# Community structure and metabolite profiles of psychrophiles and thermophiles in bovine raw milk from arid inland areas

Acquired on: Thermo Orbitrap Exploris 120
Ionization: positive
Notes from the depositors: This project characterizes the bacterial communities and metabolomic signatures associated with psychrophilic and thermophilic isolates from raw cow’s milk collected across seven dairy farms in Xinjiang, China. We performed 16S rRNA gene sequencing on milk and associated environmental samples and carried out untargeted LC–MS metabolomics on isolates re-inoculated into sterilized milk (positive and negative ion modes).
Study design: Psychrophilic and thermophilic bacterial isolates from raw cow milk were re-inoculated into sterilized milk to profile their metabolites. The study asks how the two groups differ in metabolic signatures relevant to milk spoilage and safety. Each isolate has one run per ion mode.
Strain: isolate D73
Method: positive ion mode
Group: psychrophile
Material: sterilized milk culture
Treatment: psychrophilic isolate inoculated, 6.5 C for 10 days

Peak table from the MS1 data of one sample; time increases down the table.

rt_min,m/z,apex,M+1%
7.16,935.512,2.7e5,-
7.16,849.632,2.0e5,-
7.16,180.990,1.9e5,-
7.16,102.128,1.9e5,-
7.16,692.158,2.2e5,-
7.17,847.219,4.1e5,-
7.17,843.613,3.7e5,-
7.17,847.421,2.6e5,-
7.17,224.128,2.0e5,-
7.18,711.522,3.2e5,-
7.18,902.552,2.5e5,-
7.18,262.181,2.4e5,-
7.18,438.380,2.3e5,-
7.18,326.342,1.9e5,-
7.18,848.801,3.9e5,-
7.18,859.820,3.6e5,-
7.18,844.606,3.3e5,-
7.18,111.521,2.8e5,-
7.18,972.699,2.7e5,-
7.18,798.318,2.6e5,-
7.18,907.536,2.2e5,-
7.18,409.441,2.1e5,-
7.18,391.285,1.7e5,-
7.19,101.174,3.2e5,-
7.19,782.165,2.8e5,-
7.19,816.790,2.5e5,-
7.19,794.316,1.8e5,-
7.19,575.378,1.6e5,-
7.19,683.640,1.6e5,-
7.19,354.286,3.2e5,-
7.19,862.625,3.1e5,-
7.19,684.651,3.0e5,-
7.19,714.233,2.9e5,-
7.19,123.092,2.8e5,-
7.19,940.692,2.8e5,-
7.19,658.511,2.7e5,-
7.19,352.322,2.6e5,-
7.19,970.959,2.5e5,87
7.19,686.478,2.2e5,-
7.19,152.995,2.1e5,-
7.19,312.363,2.0e5,-
7.19,784.059,1.8e5,-
7.19,412.367,1.8e5,-
7.20,849.000,4.2e5,-
7.20,820.600,3.4e5,-
7.20,298.275,2.8e5,-
7.20,680.443,2.4e5,-
7.20,685.244,2.0e5,-
7.20,316.322,2.0e5,-
7.20,359.241,2.0e5,-
7.20,782.358,1.7e5,-
7.20,783.809,3.4e5,-
7.20,843.413,2.9e5,-
7.20,934.569,2.7e5,-
7.20,621.712,2.7e5,-
7.20,779.553,2.5e5,-
7.20,130.534,2.5e5,-
7.20,909.611,2.2e5,-
7.20,777.368,2.1e5,-
7.20,799.808,2.0e5,-
7.20,610.153,1.8e5,-
7.20,131.974,1.6e5,-
7.20,757.420,4.0e5,-
7.20,226.181,2.2e5,-
7.20,845.597,2.1e5,-
7.20,239.149,2.0e5,-
7.20,384.384,1.4e5,-
7.21,145.986,2.7e5,-
7.21,848.577,3.0e5,-
7.21,501.377,2.4e5,-
7.21,690.197,1.8e5,-
7.21,717.524,1.7e5,-
7.22,849.202,4.6e5,-
7.22,308.259,3.0e5,-
7.22,424.452,2.5e5,-
7.22,856.022,1.8e5,-
7.22,213.114,1.5e5,-
7.23,859.617,4.5e5,-
7.23,972.948,4.0e5,-
7.23,865.005,3.8e5,-
7.23,118.528,3.4e5,-
7.23,776.574,3.3e5,-
7.23,200.973,3.3e5,-
7.23,781.527,3.1e5,-
7.23,858.625,2.9e5,-
7.23,195.123,2.4e5,-
7.23,536.438,2.4e5,-
7.23,828.555,2.3e5,-
7.23,741.197,2.3e5,-
7.23,336.313,2.2e5,-
7.23,817.384,2.1e5,-
7.23,864.617,2.1e5,-
7.23,721.510,4.2e5,-
7.23,130.533,1.8e5,-
7.24,778.563,3.1e5,-
7.24,245.227,2.8e5,-
7.24,832.406,2.7e5,-
7.24,457.351,2.4e5,-
7.24,102.128,1.5e5,-
7.24,853.799,4.3e5,-
7.24,376.319,4.2e5,-
7.24,101.747,3.5e5,-
7.24,973.939,3.2e5,-
7.24,973.689,2.9e5,-
7.24,885.738,2.9e5,-
7.24,920.740,2.8e5,-
7.24,304.285,2.3e5,-
7.24,700.646,2.2e5,-
7.24,814.689,2.2e5,-
7.24,858.827,2.1e5,-
7.24,815.700,2.0e5,-
7.24,445.368,1.8e5,-
7.25,368.353,4.5e5,-
7.25,967.201,3.5e5,-
7.25,797.081,3.3e5,-
7.25,847.421,3.2e5,-
7.25,451.364,2.9e5,-
7.25,274.275,2.6e5,-
7.25,680.520,2.5e5,-
7.25,615.491,2.4e5,-
7.25,587.549,2.4e5,-
7.25,817.781,2.3e5,-
7.25,407.337,1.9e5,-
7.25,651.146,1.5e5,-
7.25,844.804,3.9e5,-
7.25,495.390,2.0e5,-
7.25,452.484,2.0e5,-
7.26,840.210,4.7e5,-
7.26,781.966,4.3e5,-
7.26,816.589,3.1e5,-
7.26,848.799,4.1e5,-
7.26,167.056,3.2e5,-
7.26,299.062,3.2e5,-
7.26,111.522,2.5e5,-
7.27,865.207,3.7e5,-
7.27,429.089,3.0e5,-
7.27,584.424,2.3e5,-
7.27,862.232,4.4e5,-
7.27,859.819,3.3e5,-
7.27,343.211,2.7e5,-
7.27,408.369,2.3e5,-
7.27,715.511,2.2e5,-
7.27,242.248,2.0e5,-
7.27,457.351,2.0e5,-
7.27,186.981,1.8e5,-
7.28,859.616,4.2e5,-
7.28,971.208,4.2e5,96
7.28,942.704,3.9e5,-
7.28,889.671,3.1e5,-
7.28,683.492,3.0e5,-
7.28,658.510,2.9e5,-
7.28,720.466,2.8e5,-
7.28,714.234,2.1e5,-
7.28,475.328,2.0e5,-
7.28,104.107,1.8e5,-
7.28,863.223,4.4e5,-
7.28,844.602,4.4e5,-
7.28,971.459,3.9e5,-
7.28,355.071,3.3e5,-
7.28,610.153,1.9e5,-
7.29,545.403,2.2e5,-
7.29,215.126,2.1e5,-
7.29,684.650,2.0e5,-
7.29,102.128,1.9e5,-
7.29,262.181,1.9e5,-
7.29,544.546,1.8e5,-
7.29,690.197,1.8e5,-
7.29,844.408,4.0e5,-
7.29,350.342,2.8e5,-
7.29,706.019,2.4e5,-
7.30,301.202,2.6e5,-
7.30,848.612,3.6e5,-
7.30,595.158,3.3e5,-
7.30,843.412,2.8e5,-
7.30,935.511,2.7e5,-
7.30,839.217,2.5e5,-
7.30,717.446,2.3e5,-
7.30,783.155,3.7e5,-
7.30,861.830,3.4e5,-
7.31,538.165,2.8e5,-
7.32,972.196,4.6e5,-
7.32,540.448,4.3e5,-
7.32,382.442,4.3e5,-
7.32,864.613,4.1e5,-
7.32,864.807,3.6e5,-
7.32,858.424,3.6e5,-
7.32,850.028,3.5e5,-
7.32,101.747,3.4e5,-
7.32,584.474,3.1e5,-
7.32,973.941,2.7e5,-
7.32,840.407,2.6e5,-
7.32,799.560,2.5e5,-
7.32,798.569,2.4e5,-
7.32,908.538,2.3e5,-
7.32,707.258,2.2e5,-
7.32,131.974,1.7e5,-
7.32,568.428,4.4e5,48
7.32,858.625,3.9e5,-
7.32,939.788,3.7e5,-
7.32,647.342,3.6e5,-
